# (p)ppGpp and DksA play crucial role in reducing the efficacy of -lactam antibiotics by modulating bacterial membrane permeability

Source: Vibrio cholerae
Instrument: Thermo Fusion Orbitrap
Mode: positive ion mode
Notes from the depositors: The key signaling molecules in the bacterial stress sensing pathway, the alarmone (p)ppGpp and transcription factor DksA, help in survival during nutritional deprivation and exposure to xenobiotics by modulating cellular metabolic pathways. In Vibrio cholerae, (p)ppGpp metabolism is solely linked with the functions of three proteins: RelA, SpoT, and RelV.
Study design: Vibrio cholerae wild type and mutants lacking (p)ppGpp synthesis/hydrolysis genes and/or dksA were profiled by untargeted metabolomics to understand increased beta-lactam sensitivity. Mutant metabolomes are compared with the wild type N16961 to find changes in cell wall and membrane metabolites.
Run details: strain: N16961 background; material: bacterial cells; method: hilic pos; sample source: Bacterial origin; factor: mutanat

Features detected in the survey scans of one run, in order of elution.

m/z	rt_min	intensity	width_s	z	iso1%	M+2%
195.123	1.43	4.3e4	18	-	-	-
396.802	1.43	3.1e4	9	-	-	-
272.233	1.43	2.3e4	12	-	-	-
793.599	1.43	1.8e4	9	-	-	-
453.845	1.43	1.1e4	11	-	-	-
441.307	1.43	8.4e3	11	-	-	-
158.843	1.43	8.3e3	9	-	-	-
181.028	1.46	5.7e4	19	-	-	-
233.079	1.46	3.4e4	12	-	-	-
165.051	1.46	2.8e4	21	-	-	-
202.217	1.46	2.4e4	23	-	-	-
146.081	1.46	1.8e4	12	-	-	-
330.239	1.46	1.7e4	12	-	-	-
158.013	1.46	1.6e4	12	-	-	-
209.165	1.46	1.4e4	12	-	-	-
194.118	1.46	1.2e4	21	-	-	-
271.131	1.46	1.0e4	18	-	-	-
461.273	1.46	9.7e3	14	-	-	-
228.173	1.46	9.3e3	16	-	-	-
560.486	1.46	9.3e3	11	-	-	-
272.197	1.46	9.2e3	27	-	-	-
94.930	1.46	7.0e3	11	-	-	-
280.140	1.46	6.1e3	11	-	-	-
283.225	1.46	4.8e3	14	-	-	-
164.093	1.49	7.4e4	14	1	9	-
486.553	1.49	1.6e4	12	-	-	-
138.091	1.49	1.3e4	12	-	-	-
408.626	1.49	1.2e4	11	-	-	-
544.511	1.49	1.2e4	11	-	-	-
96.922	1.49	1.1e4	20	-	-	-
488.551	1.49	1.0e4	11	-	-	-
398.644	1.49	9.3e3	12	-	-	-
422.321	1.49	8.8e3	12	-	-	-
482.559	1.49	8.3e3	12	-	-	-
340.686	1.49	7.9e3	12	-	-	-
558.489	1.49	7.4e3	11	-	-	-
142.035	1.49	7.1e3	12	-	-	-
170.854	1.49	6.5e3	14	-	-	-
260.761	1.52	3.5e4	14	-	-	-
334.693	1.52	3.0e4	16	-	-	-
313.214	1.52	2.4e4	28	-	-	-
410.623	1.52	2.4e4	14	-	-	-
396.647	1.52	1.9e4	16	-	-	-
173.128	1.52	1.8e4	18	-	-	-
246.784	1.52	1.7e4	16	-	-	-
189.052	1.52	1.7e4	12	-	-	-
122.925	1.52	1.7e4	14	-	-	-
116.891	1.52	1.3e4	14	-	-	-
287.780	1.52	1.1e4	12	-	-	-
151.097	1.52	1.1e4	21	-	-	-
454.605	1.52	9.8e3	12	-	-	-
620.441	1.52	8.5e3	11	-	-	-
134.081	1.52	8.2e3	11	-	-	-
363.710	1.52	8.1e3	11	-	-	-
236.915	1.52	7.3e3	11	-	-	-
380.673	1.52	7.1e3	11	-	-	-
220.902	1.52	6.5e3	7	-	-	-
634.418	1.52	6.1e3	9	-	-	-
721.507	1.52	5.3e3	11	-	-	-
456.603	1.52	5.3e3	7	-	-	-
184.144	1.52	5.2e3	14	-	-	-
354.226	1.52	5.0e3	19	-	-	-
104.992	1.52	4.6e3	9	-	-	-
394.649	1.55	2.4e4	14	-	-	-
412.621	1.55	2.3e4	14	-	-	-
468.582	1.55	1.7e4	12	-	-	-
138.938	1.55	1.6e4	25	-	-	-
322.714	1.55	1.6e4	18	-	-	-
264.755	1.55	1.6e4	18	-	-	-
484.556	1.55	1.4e4	11	-	-	-
139.915	1.55	1.3e4	11	-	-	-
300.265	1.55	1.2e4	16	-	-	-
202.107	1.55	1.1e4	16	-	-	-
472.576	1.55	1.1e4	12	-	-	-
542.514	1.55	1.0e4	11	-	-	-
188.825	1.55	9.6e3	14	-	-	-
414.618	1.55	9.5e3	11	-	-	-
452.608	1.55	9.2e3	12	-	-	-
378.675	1.55	8.6e3	11	-	-	-
546.509	1.55	8.2e3	11	-	-	-
437.642	1.55	7.7e3	9	-	-	-
304.743	1.55	7.7e3	11	-	-	-
562.483	1.55	7.1e3	11	-	-	-
450.611	1.55	5.3e3	9	-	-	-
98.919	1.55	5.3e3	9	-	-	-
107.070	1.55	4.7e3	14	-	-	-
114.893	1.58	6.7e4	19	-	-	-
336.691	1.58	4.1e4	16	-	-	-
262.758	1.58	3.7e4	16	-	-	-
338.688	1.58	2.8e4	14	-	-	-
297.133	1.58	2.7e4	21	-	-	-
320.717	1.58	2.5e4	18	-	-	-
186.160	1.58	2.3e4	37	-	-	-
470.579	1.58	2.2e4	14	-	-	-
186.828	1.58	2.0e4	16	-	-	-
244.787	1.58	1.7e4	16	-	-	-
318.720	1.58	1.7e4	16	-	-	-
279.111	1.58	1.3e4	7	-	-	-
392.652	1.58	1.3e4	12	-	-	-
299.208	1.58	1.3e4	9	-	-	-
